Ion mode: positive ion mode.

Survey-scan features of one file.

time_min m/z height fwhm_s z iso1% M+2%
16.97 730.725 1.5e1 8 - - -
16.98 702.659 4.1e1 6 - - -
16.98 391.279 3.0e1 15 - - -
16.98 663.662 2.8e1 7 - - -
16.98 732.725 1.8e1 3 - - -
16.99 609.606 4.5e1 4 - - -
16.99 561.507 2.6e1 3 - - -
16.99 545.467 1.8e1 6 - - -
16.99 726.677 1.6e1 9 - - -
17.00 602.557 4.4e1 7 - - -
17.00 644.607 4.1e1 6 - - -
17.00 690.686 4.0e1 6 - - -
17.00 537.510 2.9e1 29 - - -
17.00 236.983 2.0e1 7 - - -
17.00 515.365 1.6e1 4 - - -
17.00 103.958 1.4e1 3 - - -
17.00 185.114 9.1e0 5 - - -
17.01 576.548 4.5e1 11 - - -
17.01 623.641 2.7e1 5 - - -
17.01 442.299 2.5e1 3 - - -
17.01 556.471 1.9e1 4 - - -
17.01 511.504 1.7e1 9 - - -
17.01 430.917 4.2e1 11 - - -
17.01 623.627 3.2e1 3 - - -
17.01 707.163 2.7e1 4 - - -
17.01 528.543 2.4e1 7 - - -
17.01 712.672 2.0e1 6 - - -
17.01 559.507 1.8e1 5 - - -
17.01 517.431 1.4e1 3 - - -
17.02 469.920 2.8e1 10 - - -
17.02 651.650 2.6e1 4 - - -
17.02 684.633 2.3e1 6 - - -
17.02 696.628 1.6e1 4 - - -
17.02 733.734 1.4e1 3 - - -
17.02 440.947 1.3e1 3 - - -
17.03 666.677 4.1e1 5 - - -
17.03 427.284 3.8e1 3 - - -
17.03 551.537 3.5e1 12 - - -
17.03 615.562 3.1e1 6 - - -
17.03 525.510 2.2e1 10 - - -
17.03 740.697 2.0e1 9 - - -
17.03 527.541 1.8e1 4 - - -
17.03 710.648 1.6e1 6 - - -
17.04 562.529 5.2e1 18 1 59 -
17.04 573.509 2.9e1 19 - - -
17.04 585.506 2.3e1 3 - - -
17.04 102.090 1.9e1 5 - - -
17.04 594.428 1.8e1 5 - - -
17.05 284.185 3.8e1 3 - - -
17.05 619.441 2.5e1 9 - - -
17.05 569.579 2.2e1 4 - - -
17.05 821.533 1.8e1 10 - - -
17.05 639.547 1.7e1 3 - - -
17.05 699.670 1.7e1 5 - - -
17.05 197.978 1.5e1 7 - - -
17.06 361.326 3.8e1 4 - - -
17.06 621.430 3.5e1 10 - - -
17.06 558.486 2.1e1 4 - - -
17.06 392.302 1.8e1 8 - - -
17.06 170.094 1.3e1 6 - - -
17.06 485.344 1.3e1 5 - - -
17.06 649.650 4.0e1 4 - - -
17.06 627.554 2.9e1 2 - - -
17.06 625.646 2.3e1 3 - - -
17.06 400.320 9.1e0 6 - - -
17.07 635.622 4.0e1 5 - - -
17.07 642.596 3.9e1 5 - - -
17.07 670.615 3.5e1 4 - - -
17.07 584.596 2.4e1 3 - - -
17.07 545.476 2.4e1 6 - - -
17.07 511.499 2.1e1 4 - - -
17.07 482.460 1.9e1 8 - - -
17.07 521.480 1.8e1 8 - - -
17.07 486.505 1.2e1 8 - - -
17.08 680.701 3.9e1 4 - - -
17.08 548.522 3.8e1 4 - - -
17.08 487.353 3.4e1 6 - - -
17.08 605.901 2.4e1 8 - - -
17.08 637.539 1.5e1 5 - - -
17.08 555.438 1.4e1 6 - - -
17.09 630.596 4.9e1 7 - - -
17.09 617.577 4.6e1 8 - - -
17.09 597.607 4.0e1 5 - - -
17.09 182.190 3.3e1 20 - - -
17.09 639.661 3.1e1 4 - - -
17.09 217.109 2.7e1 6 - - -
17.09 731.719 1.7e1 5 - - -
17.09 569.844 1.5e1 8 - - -
17.09 707.485 1.3e1 3 - - -
17.10 538.532 4.8e1 8 - - -
17.10 524.515 4.2e1 3 - - -
17.10 469.926 4.1e1 4 - - -
17.10 716.695 3.5e1 9 - - -
17.10 549.519 3.3e1 3 - - -
17.10 539.532 3.2e1 9 - - -
17.10 734.755 2.7e1 4 - - -
17.10 494.470 2.5e1 9 - - -
17.10 742.699 2.4e1 6 - - -
17.10 756.714 1.8e1 3 - - -
17.10 927.231 1.2e1 6 - - -
17.11 430.910 4.7e1 3 - - -
17.11 702.685 4.1e1 6 - - -
17.11 570.589 3.3e1 9 - - -
17.11 629.575 3.1e1 8 - - -
17.11 427.296 2.8e1 3 - - -
17.11 561.504 2.5e1 6 - - -
17.11 571.486 2.3e1 7 - - -
17.11 326.880 2.0e1 6 - - -
17.11 493.439 1.7e1 4 - - -
17.12 536.521 5.1e1 6 - - -
17.12 229.142 4.2e1 16 - - -
17.12 625.641 3.7e1 10 - - -
17.12 659.607 3.2e1 5 - - -
17.12 734.746 3.0e1 5 - - -
17.12 732.729 2.2e1 4 - - -
17.12 506.479 1.9e1 3 - - -
17.12 621.615 5.0e1 5 - - -
17.12 420.324 4.5e1 3 - - -
17.12 672.646 4.4e1 3 - - -
17.12 469.919 3.5e1 7 - - -
17.12 555.571 2.9e1 8 - - -
17.12 584.609 2.8e1 9 - - -
17.12 643.590 2.6e1 3 - - -
17.12 498.496 2.4e1 5 - - -
17.12 731.750 2.1e1 4 - - -
17.12 480.448 2.1e1 5 - - -
17.12 497.489 1.5e1 6 - - -
17.13 577.549 5.0e1 7 - - -
17.13 859.607 4.9e1 8 1 77 -
17.13 510.497 4.8e1 21 - - -
17.13 600.541 4.7e1 6 - - -
17.13 628.578 4.3e1 12 - - -
17.13 464.385 3.4e1 4 - - -
17.13 667.672 2.9e1 2 - - -
17.13 481.458 1.6e1 4 - - -
17.13 124.089 1.4e1 8 - - -
17.14 605.573 4.9e1 9 - - -
17.14 565.545 4.4e1 36 - - -
17.14 704.698 4.2e1 6 - - -
17.14 561.512 3.6e1 5 - - -
17.14 525.520 2.9e1 3 - - -
17.14 673.641 2.7e1 7 - - -
17.14 535.489 2.5e1 15 - - -
17.15 129.988 5.0e1 31 - - -
17.15 639.666 3.4e1 5 - - -
17.15 146.981 2.9e1 14 - - -
17.15 508.935 2.2e1 9 - - -
17.15 514.526 2.2e1 5 - - -
17.15 599.642 1.1e1 5 - - -
17.16 614.557 4.9e1 22 - - -
17.16 696.656 3.0e1 4 - - -
17.16 718.717 2.6e1 3 - - -
17.16 511.490 1.9e1 4 - - -
17.16 701.676 1.7e1 4 - - -
17.17 623.629 5.0e1 12 - - -
17.17 682.639 3.7e1 10 - - -
17.17 654.587 3.4e1 5 - - -
17.17 500.519 1.8e1 4 - - -
17.17 724.687 1.8e1 5 - - -
17.17 511.384 1.2e1 5 - - -
17.17 556.569 3.4e1 3 - - -
17.17 802.774 2.2e1 4 - - -
17.17 699.640 1.8e1 9 - - -
17.17 758.762 1.7e1 2 - - -
17.18 628.569 4.5e1 4 - - -
17.18 522.499 4.3e1 12 - - -
17.18 691.693 3.8e1 11 - - -
17.18 716.707 3.3e1 3 - - -
17.18 539.521 3.1e1 5 - - -
17.18 641.565 2.9e1 12 - - -
17.18 671.621 2.8e1 9 - - -
17.18 705.702 2.1e1 5 - - -
17.19 551.524 3.6e1 8 - - -
17.19 444.332 2.5e1 6 - - -
17.19 712.691 2.2e1 4 - - -
17.19 197.977 2.1e1 13 - - -
17.19 518.469 2.1e1 11 - - -
17.19 665.513 2.0e1 4 - - -
17.19 513.513 1.9e1 4 - - -
17.19 938.737 1.7e1 4 - - -
17.19 408.365 1.6e1 7 - - -
17.19 870.747 1.4e1 3 - - -
17.20 645.607 3.9e1 12 - - -
17.20 401.934 3.8e1 5 - - -
17.20 546.498 3.2e1 15 - - -
17.20 498.903 2.7e1 5 - - -
17.20 831.560 1.7e1 6 - - -
17.20 603.420 1.7e1 4 - - -
17.20 259.154 1.7e1 5 - - -
17.20 756.725 1.4e1 3 - - -
17.21 621.607 4.9e1 7 - - -
17.21 603.556 4.3e1 8 - - -
17.21 563.531 4.3e1 10 - - -
17.21 714.687 3.2e1 5 - - -
17.21 597.623 3.0e1 5 - - -
17.21 612.642 2.7e1 6 - - -
17.21 482.464 2.2e1 6 - - -
17.21 103.957 2.1e1 21 - - -
17.21 488.360 1.3e1 4 - - -
17.22 362.926 4.6e1 9 - - -
